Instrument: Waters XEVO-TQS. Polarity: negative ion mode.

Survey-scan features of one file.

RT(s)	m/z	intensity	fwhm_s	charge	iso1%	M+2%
149	267.460	4.9e6	8	-	-	-
149	266.755	4.9e6	10	-	-	-
149	169.804	4.3e6	8	-	-	-
149	267.524	4.1e6	10	-	-	-
149	267.332	4.0e6	16	-	-	-
149	183.445	3.7e6	18	-	-	-
149	396.867	3.0e6	37	-	-	-
149	169.740	2.8e6	10	-	-	-
149	267.652	2.7e6	12	-	-	-
149	170.317	2.6e6	12	-	-	-
149	397.251	2.2e6	29	-	-	-
149	396.995	2.0e6	33	-	-	-
149	396.547	1.9e6	8	-	-	-
149	267.780	1.9e6	16	-	-	-
149	245.240	1.8e6	51	-	-	-
149	209.316	1.7e6	57	-	-	-
149	292.625	1.6e6	16	-	-	-
149	292.497	1.6e6	31	-	-	-
149	194.971	1.5e6	57	-	-	-
149	156.612	1.4e6	51	-	-	-
149	94.748	1.3e6	20	-	-	-
149	69.130	1.3e6	16	-	-	-
151	267.396	3.5e6	22	-	-	-
151	68.810	2.7e6	20	-	-	-
151	116.587	2.2e6	18	-	-	-
151	396.803	1.6e6	41	-	-	-
151	218.537	8.9e5	14	-	-	-
153	216.936	2.2e6	43	-	-	-
153	194.779	1.8e6	12	-	-	-
153	188.632	9.3e5	24	-	-	-
155	283.084	2.0e6	31	-	-	-
155	194.907	2.0e6	41	-	-	-
155	195.035	1.9e6	14	-	-	-
155	396.483	1.5e6	10	-	-	-
157	335.270	2.1e6	37	-	-	-
157	174.543	1.5e6	16	-	-	-
157	311.002	1.3e6	24	-	-	-
157	202.848	1.1e6	16	-	-	-
159	117.099	1.8e6	90	-	-	-
159	132.853	1.4e6	10	-	-	-
159	132.981	1.3e6	24	-	-	-
159	194.843	1.3e6	27	-	-	-
159	234.674	1.2e6	22	-	-	-
161	232.753	3.0e6	27	-	-	-
161	513.075	2.6e6	22	-	-	-
161	283.340	2.3e6	31	-	-	-
161	174.223	2.2e6	16	-	-	-
161	174.863	2.2e6	24	-	-	-
161	254.909	2.1e6	49	-	-	-
161	334.758	2.1e6	27	-	-	-
161	208.739	1.7e6	18	-	-	-
161	157.253	1.1e6	16	-	-	-
163	213.542	4.3e6	14	-	-	-
163	513.011	3.8e6	10	-	-	-
163	262.849	3.2e6	14	-	-	-
163	183.316	3.1e6	41	-	-	-
163	119.212	3.0e6	41	-	-	-
163	218.601	2.5e6	22	-	-	-
163	194.651	2.4e6	24	-	-	-
163	512.947	2.2e6	12	-	-	-
163	157.060	2.1e6	31	-	-	-
163	174.735	2.0e6	39	-	-	-
163	513.651	1.8e6	18	-	-	-
163	189.272	1.7e6	16	-	-	-
163	183.509	1.7e6	14	-	-	-
163	495.020	1.6e6	12	-	-	-
163	513.203	1.6e6	22	-	-	-
163	283.276	1.5e6	43	-	-	-
163	396.611	1.5e6	12	-	-	-
163	175.312	1.4e6	12	-	-	-
163	292.561	1.4e6	47	-	-	-
163	173.903	1.4e6	18	-	-	-
163	513.587	1.2e6	22	-	-	-
163	220.330	9.7e5	18	-	-	-
165	155.267	4.2e6	20	-	-	-
165	119.276	3.5e6	12	-	-	-
165	233.393	2.6e6	14	-	-	-
165	512.627	2.5e6	24	-	-	-
165	293.073	2.3e6	20	-	-	-
165	217.320	1.8e6	47	-	-	-
165	173.967	1.8e6	22	-	-	-
165	95.068	1.7e6	14	-	-	-
165	174.159	1.7e6	18	-	-	-
165	58.306	1.6e6	10	-	-	-
165	216.808	1.5e6	51	-	-	-
165	172.366	1.5e6	29	-	-	-
165	174.287	1.5e6	24	-	-	-
165	286.926	1.4e6	51	-	-	-
165	61.829	1.2e6	8	-	-	-
165	251.003	8.9e5	14	-	-	-
165	188.824	8.8e5	14	-	-	-
167	173.391	4.1e6	12	-	-	-
167	155.331	3.7e6	18	-	-	-
167	173.455	2.8e6	35	-	-	-
167	155.395	2.8e6	8	-	-	-
167	234.866	2.3e6	22	-	-	-
167	58.242	2.2e6	10	-	-	-
167	175.248	2.1e6	47	-	-	-
167	212.390	1.8e6	80	-	-	-
167	155.459	1.8e6	10	-	-	-
